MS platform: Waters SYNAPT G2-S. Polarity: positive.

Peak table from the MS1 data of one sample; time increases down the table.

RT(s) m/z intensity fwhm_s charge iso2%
590 684.523 8.3e2 10 - -
590 593.343 8.3e2 4 - -
590 728.548 6.9e2 13 1 -
590 577.335 6.5e2 53 - -
590 550.347 5.3e2 22 - -
590 301.075 4.9e2 51 - -
590 723.542 4.1e2 6 - -
591 700.558 3.1e3 5 - -
591 640.496 7.1e2 8 1 -
591 776.633 5.4e2 8 - -
591 354.285 4.9e2 69 - -
591 748.553 3.6e2 13 - -
592 656.529 3.1e3 3 - -
592 334.338 4.2e2 27 - -
593 533.313 6.2e2 23 - -
593 495.309 5.2e2 28 - -
593 707.505 3.6e2 8 - -
594 568.478 2.8e3 4 - -
594 406.328 7.9e2 4 - -
594 441.294 5.0e2 9 - -
594 522.600 4.3e2 9 - -
594 1008.787 4.2e2 24 - -
594 584.478 4.0e2 9 - -
594 407.335 3.7e2 9 - -
594 535.360 3.7e2 7 - -
595 524.450 2.7e3 3 - -
595 732.496 4.9e2 9 - -
595 523.338 4.9e2 4 - -
595 507.364 4.4e2 10 - -
595 817.656 4.1e2 11 - -
595 577.445 4.0e2 13 - -
595 199.180 3.9e2 64 - -
595 621.449 3.6e2 10 - -
596 419.373 3.1e3 5 - -
596 700.516 4.4e2 33 - -
596 822.740 3.9e2 5 - -
597 783.601 3.8e2 25 - -
599 803.543 4.5e3 6 - -
599 149.023 2.9e3 5 - -
599 1078.819 6.4e2 5 - -
599 849.771 5.2e2 59 - -
599 794.597 5.2e2 11 - -
600 548.425 1.9e3 7 2 -
600 792.598 9.8e2 10 - -
600 489.281 4.4e2 32 - -
600 694.545 4.3e2 37 - -
600 834.753 4.1e2 8 - -
601 539.911 9.8e2 7 2 -
601 593.418 4.4e2 15 - -
602 705.504 7.2e2 23 1 -
602 815.650 6.5e2 20 1 -
602 703.546 6.2e2 23 1 -
602 815.708 6.2e2 7 - -
602 789.637 5.7e2 8 - -
602 827.646 5.1e2 14 - -
602 689.533 5.0e2 29 - -
602 830.685 4.4e2 16 - -
602 853.722 4.2e2 9 - -
602 857.688 4.2e2 10 - -
602 731.524 4.0e2 15 - -
602 797.625 4.0e2 21 - -
602 614.485 3.8e2 8 - -
602 877.649 3.8e2 21 - -
602 350.256 3.6e2 10 - -
602 663.448 3.6e2 13 - -
603 732.511 1.0e3 46 1 -
603 841.666 7.4e2 9 - -
603 677.475 6.9e2 11 - -
603 691.490 6.8e2 10 - -
603 566.387 6.7e2 7 - -
603 803.652 6.4e2 24 - -
603 453.441 5.8e2 11 - -
603 813.598 5.5e2 23 - -
603 240.233 5.4e2 15 - -
603 891.666 4.6e2 11 - -
603 747.559 4.5e2 5 - -
603 661.498 4.4e2 19 - -
603 217.105 4.1e2 10 - -
603 663.458 4.1e2 54 - -
603 799.678 3.7e2 32 - -
603 825.693 3.6e2 40 - -
604 598.489 3.8e2 13 - -
604 621.457 3.7e2 7 - -
605 621.364 7.2e2 23 - -
605 814.595 4.8e2 31 - -
606 269.099 4.8e2 17 - -
606 775.620 4.5e2 15 - -
606 770.566 4.4e2 15 - -
606 690.492 3.8e2 7 - -
607 311.295 9.0e2 6 - -
607 457.271 7.2e2 25 - -
607 761.601 5.1e2 46 1 -
607 823.756 4.2e2 31 - -
607 788.577 4.1e2 18 - -
607 605.399 3.6e2 8 - -
608 514.534 8.7e2 6 - -
608 817.675 5.6e2 14 - -
608 539.374 5.6e2 8 - -
608 815.641 4.6e2 4 - -
608 694.538 4.4e2 6 - -
